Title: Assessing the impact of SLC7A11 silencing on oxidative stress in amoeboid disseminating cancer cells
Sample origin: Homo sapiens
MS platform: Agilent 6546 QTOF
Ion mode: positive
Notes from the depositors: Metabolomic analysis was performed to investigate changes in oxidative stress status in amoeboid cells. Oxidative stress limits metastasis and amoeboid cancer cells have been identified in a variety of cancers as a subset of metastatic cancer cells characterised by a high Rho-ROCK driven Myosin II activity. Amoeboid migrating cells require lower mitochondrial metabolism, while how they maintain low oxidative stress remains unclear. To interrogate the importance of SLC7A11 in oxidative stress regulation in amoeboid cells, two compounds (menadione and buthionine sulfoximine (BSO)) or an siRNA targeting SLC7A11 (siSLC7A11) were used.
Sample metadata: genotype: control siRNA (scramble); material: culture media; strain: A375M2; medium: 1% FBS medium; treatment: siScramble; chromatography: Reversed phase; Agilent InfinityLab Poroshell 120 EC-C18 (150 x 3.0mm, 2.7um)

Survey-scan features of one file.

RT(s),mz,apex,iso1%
558,372.173,6.3e3,-
558,229.153,6.3e3,-
558,425.211,5.6e3,-
560,472.166,6.2e3,-
560,388.252,6.0e3,-
561,127.064,9.5e3,-
561,212.038,6.7e3,-
562,122.044,3.0e4,-
562,353.066,2.4e4,-
562,395.921,2.3e4,-
562,237.089,1.9e4,-
562,347.050,1.5e4,-
562,401.937,1.3e4,-
562,100.010,1.3e4,-
562,341.995,1.3e4,29
562,363.978,1.2e4,-
562,128.001,1.2e4,-
562,281.078,1.1e4,-
562,120.988,1.1e4,-
562,331.072,1.0e4,-
562,182.019,9.9e3,-
562,343.986,9.3e3,-
562,100.027,9.3e3,-
562,385.970,9.3e3,-
562,555.913,9.2e3,-
562,124.059,9.1e3,-
562,538.977,8.9e3,-
562,544.993,8.5e3,-
562,577.896,8.2e3,-
562,407.954,8.2e3,-
562,523.006,7.8e3,-
562,571.883,7.3e3,-
562,501.030,7.1e3,-
562,512.088,6.9e3,-
562,112.006,6.3e3,-
562,566.974,6.2e3,-
562,533.935,6.2e3,-
562,518.106,6.0e3,-
562,599.879,5.9e3,-
562,339.084,5.5e3,-
563,309.103,1.6e4,-
563,204.002,6.7e3,-
563,555.921,6.3e3,-
563,155.153,6.1e3,-
565,114.090,3.1e4,9
565,316.209,2.5e4,-
566,196.915,1.0e4,-
566,239.965,9.9e3,-
566,425.211,6.9e3,-
566,102.942,6.7e3,-
567,243.086,3.2e4,-
567,249.155,1.8e4,13
567,591.052,1.1e4,-
567,406.169,8.5e3,-
567,172.085,6.5e3,-
567,477.226,5.7e3,-
568,543.015,1.5e4,17
568,107.055,1.0e4,-
568,391.078,8.5e3,-
568,124.046,7.7e3,-
568,300.153,6.1e3,-
568,341.112,5.5e3,-
569,345.076,2.7e4,19
569,827.154,1.6e4,28
569,118.064,1.5e4,-
569,407.185,1.3e4,-
569,558.982,1.1e4,-
569,322.135,1.1e4,-
569,734.943,7.0e3,-
569,849.134,6.8e3,44
569,673.171,5.9e3,-
569,134.066,5.6e3,-
569,564.998,5.5e3,-
570,120.043,3.5e4,-
570,289.174,1.8e4,-
570,108.055,1.8e4,-
571,147.043,3.0e4,-
571,251.100,2.5e4,14
571,651.192,1.7e4,40
571,696.533,1.6e4,-
571,106.064,1.5e4,-
571,279.132,1.2e4,-
571,118.040,1.0e4,-
571,657.207,1.0e4,38
571,121.064,9.5e3,-
571,298.116,9.2e3,-
571,527.050,9.0e3,-
571,375.101,8.8e3,33
571,718.975,8.7e3,-
571,117.056,8.2e3,-
571,120.051,7.3e3,-
571,145.063,6.9e3,-
571,828.154,6.6e3,-
571,174.021,6.2e3,-
571,133.051,6.2e3,-
571,1041.063,5.9e3,-
572,696.998,2.2e4,27
572,130.158,2.1e4,-
572,165.062,1.8e4,-
572,105.044,1.8e4,-
572,146.059,1.5e4,16
572,505.058,1.4e4,26
572,291.092,1.4e4,-
572,593.213,1.3e4,-
572,162.090,1.1e4,-
572,571.221,8.2e3,-
572,152.996,6.3e3,-
572,893.315,5.4e3,-
573,587.198,1.9e4,34
573,763.160,1.3e4,34
573,290.100,1.1e4,-
573,113.070,1.0e4,-
573,857.319,8.7e3,53
573,244.094,6.6e3,-
573,829.321,5.5e3,-
574,124.074,2.8e4,-
574,215.137,2.8e4,15
574,141.064,2.3e4,-
574,110.059,1.5e4,-
574,633.003,1.4e4,-
574,699.166,1.2e4,26
574,179.116,1.1e4,-
574,311.106,1.1e4,-
574,507.226,1.0e4,42
574,144.101,9.1e3,-
574,432.276,8.8e3,-
574,453.205,7.9e3,-
574,443.053,7.4e3,-
574,197.362,6.9e3,-
574,281.088,6.7e3,-
574,654.983,6.6e3,-
574,267.063,6.2e3,-
574,152.069,6.0e3,-
574,195.111,5.7e3,-
574,765.327,5.4e3,-
575,281.078,3.6e4,12
575,529.219,3.0e4,24
575,793.325,3.0e4,43
575,523.203,2.4e4,27
575,551.202,2.3e4,24
575,155.080,1.7e4,-
575,479.021,1.5e4,-
575,555.175,1.4e4,-
575,303.069,1.4e4,-
575,101.070,1.3e4,-
575,561.190,1.2e4,-
575,494.988,1.0e4,-
575,441.064,9.7e3,37
575,731.137,9.0e3,-
575,144.080,7.3e3,-
575,815.308,7.2e3,-
575,539.198,6.9e3,-
575,545.184,6.8e3,-
575,169.141,6.6e3,-
575,244.146,6.5e3,-
575,337.025,6.2e3,-
575,327.083,6.2e3,-
575,721.144,6.0e3,-
575,108.080,5.9e3,-
575,501.005,5.6e3,-
576,169.096,2.5e4,-
576,202.052,1.7e4,-
576,139.085,1.5e4,-
576,825.297,1.5e4,39
576,199.106,1.4e4,-
576,583.175,1.4e4,-
576,555.218,1.2e4,-
576,128.069,7.4e3,-
576,153.064,7.2e3,-
576,176.072,7.1e3,-
576,199.069,6.3e3,-
577,489.013,2.9e4,17
577,247.109,2.2e4,-
577,510.994,1.3e4,-
577,664.976,1.0e4,-
577,580.163,8.7e3,31
577,686.955,8.1e3,-
577,473.036,7.9e3,-
577,526.959,6.6e3,-
578,558.182,2.4e4,24
578,340.256,1.7e4,-
578,194.116,1.5e4,-
578,170.116,9.8e3,-
578,313.050,9.0e3,-
578,272.183,5.6e3,-
579,243.168,3.3e4,14
579,611.481,2.5e4,29
579,216.121,1.7e4,-
579,669.485,1.5e4,-
579,422.138,1.5e4,20
579,633.462,8.6e3,-
579,317.235,6.5e3,-
579,521.253,6.5e3,-
579,550.846,5.4e3,62
580,604.788,7.3e3,-
580,180.070,7.3e3,-
580,147.054,7.0e3,-
580,277.078,6.3e3,-
581,236.898,3.9e4,-
581,266.136,3.1e4,19
581,198.939,1.9e4,-
581,196.915,1.3e4,-
582,116.940,2.8e4,-
582,147.090,1.9e4,-
582,180.929,1.9e4,-
582,451.210,1.3e4,28
582,492.194,7.3e3,-
582,218.909,6.6e3,-
582,207.063,5.8e3,-
582,541.278,5.8e3,-
583,258.880,1.0e4,-
583,218.888,9.2e3,-
583,158.968,6.5e3,-
584,109.942,8.1e3,-
584,282.890,6.8e3,-
584,501.311,5.4e3,50
585,196.035,1.7e4,-
585,117.930,1.3e4,-
585,146.026,1.1e4,-
585,513.104,9.7e3,28
585,594.862,8.9e3,-
585,413.248,7.1e3,-
585,605.352,5.9e3,46
585,522.310,5.9e3,-
585,732.445,5.6e3,-
586,187.095,2.1e4,-
586,281.093,2.0e4,23
586,298.868,1.4e4,-
586,476.302,1.2e4,-
586,118.121,6.2e3,-
587,240.121,3.1e4,12
587,528.197,1.7e4,37
587,555.220,8.2e3,-
587,375.063,7.6e3,-
588,213.072,7.3e3,-
588,844.320,5.8e3,-
589,322.994,2.3e4,20
589,316.976,2.0e4,26
589,118.946,7.8e3,-
589,235.073,6.2e3,-
589,492.938,6.1e3,-
589,304.885,5.7e3,-
590,212.088,2.2e4,-
590,565.279,1.0e4,25
590,410.815,5.9e3,-
591,169.075,2.9e4,-
591,215.124,2.3e4,15
591,434.842,1.6e4,-
591,619.410,1.0e4,51
591,626.767,5.8e3,-
591,255.943,5.6e3,-
591,195.111,5.4e3,-
592,102.925,3.3e4,-
592,246.933,1.0e4,-
593,385.241,3.4e4,26
593,495.236,1.3e4,29
593,218.938,9.7e3,-
593,136.930,8.9e3,-
593,209.127,8.8e3,-
593,118.927,7.6e3,-
594,428.826,2.3e4,-
594,450.807,8.6e3,-
595,300.214,1.4e4,-
595,245.134,8.9e3,-
595,425.272,7.7e3,-
596,126.935,1.5e4,-
596,413.247,1.2e4,-
596,520.329,1.1e4,27
596,334.219,1.1e4,25
596,239.123,1.0e4,-
596,422.102,9.5e3,-
596,626.769,5.5e3,-
596,541.254,5.4e3,-
597,146.026,1.7e4,-
597,252.863,9.6e3,-
597,396.883,6.0e3,-
597,237.003,5.8e3,-
598,513.104,3.3e4,24
598,366.960,3.2e4,11
598,281.093,3.0e4,18
598,388.942,1.7e4,-
598,100.021,1.5e4,-
598,242.915,1.5e4,-
598,169.015,1.2e4,-
598,140.949,1.1e4,-
598,303.075,9.9e3,-
598,350.982,7.4e3,-
598,247.072,6.1e3,-
598,233.890,5.7e3,-
598,199.052,5.7e3,-
599,321.060,3.2e4,18
599,382.925,2.3e4,8
599,473.103,1.5e4,-
599,157.016,1.4e4,-
599,210.042,1.1e4,-
599,456.824,8.8e3,-
599,327.076,7.5e3,-
599,109.049,6.5e3,-
599,245.057,6.4e3,-
599,397.168,6.0e3,-
599,467.087,5.5e3,-
600,125.026,2.1e4,-
600,114.127,1.4e4,-
600,609.304,7.8e3,-
600,344.978,6.4e3,-
600,215.021,5.8e3,-
601,114.036,2.8e4,-
601,322.173,2.6e4,20
601,147.111,2.1e4,-
601,509.214,1.7e4,32
601,374.902,1.3e4,-
601,203.080,1.1e4,-
601,695.116,8.7e3,-
601,519.156,6.3e3,-
601,116.069,6.2e3,-
601,189.068,6.1e3,-
602,385.242,4.0e4,-
602,490.171,3.5e4,30
602,130.085,2.5e4,-
602,217.062,1.5e4,-
602,204.133,1.4e4,-
602,465.095,1.3e4,-
602,218.011,1.2e4,-
602,202.051,1.1e4,-
602,220.041,9.4e3,-
602,471.111,8.1e3,-
602,686.955,7.1e3,-
602,110.070,7.0e3,-
602,207.042,6.3e3,-
602,525.170,6.3e3,-
602,360.121,5.9e3,-
603,489.013,3.6e4,17
603,227.100,2.6e4,11
603,359.032,1.9e4,24
603,510.994,1.8e4,21
603,313.051,1.7e4,-
603,247.109,1.7e4,-
603,393.973,1.4e4,28
603,664.975,1.2e4,-
603,284.144,1.1e4,-
603,110.059,1.1e4,-
603,313.060,9.2e3,-
603,526.960,9.2e3,-
603,174.021,8.3e3,-
603,732.494,8.1e3,-
603,532.976,7.9e3,-
603,176.071,7.4e3,-
603,473.036,7.3e3,-
603,587.147,6.7e3,-
603,156.076,5.6e3,-
603,495.024,5.5e3,-
604,139.085,1.7e4,-
604,105.044,1.6e4,-
604,199.106,1.1e4,-
604,539.263,1.0e4,31
604,267.118,1.0e4,-
604,443.112,9.9e3,-
604,153.064,7.1e3,-
604,609.128,6.7e3,-
604,199.069,6.5e3,-
604,518.290,6.1e3,-
604,415.952,5.7e3,-
604,615.146,5.4e3,-
605,1146.960,1.1e4,126
605,295.124,9.4e3,-
605,416.225,8.4e3,-
605,593.165,8.2e3,39
605,496.309,6.7e3,-
605,264.045,6.0e3,-
605,770.632,5.8e3,-
606,632.146,1.9e4,32
606,447.137,1.4e4,-
606,569.190,1.3e4,-
606,453.154,1.1e4,-
606,591.172,9.5e3,-
606,597.189,9.3e3,-
606,725.259,8.2e3,-
606,453.340,7.7e3,-
606,1147.951,6.4e3,-
606,1136.470,6.3e3,-
606,585.283,5.6e3,-
607,409.178,1.3e4,35
607,281.078,8.2e3,-
607,731.280,7.8e3,-
607,591.890,7.7e3,103
607,901.332,7.7e3,62
607,703.276,7.6e3,-
607,220.943,6.4e3,-
607,654.127,5.6e3,-
608,879.351,3.8e4,84
608,573.216,3.8e4,23
608,807.374,3.8e4,39
608,535.259,3.8e4,42
608,169.132,3.7e4,-
608,493.037,3.5e4,21
608,851.338,3.3e4,47
608,829.355,3.3e4,47
608,126.061,3.1e4,-
608,183.111,2.9e4,-
608,749.176,2.8e4,39
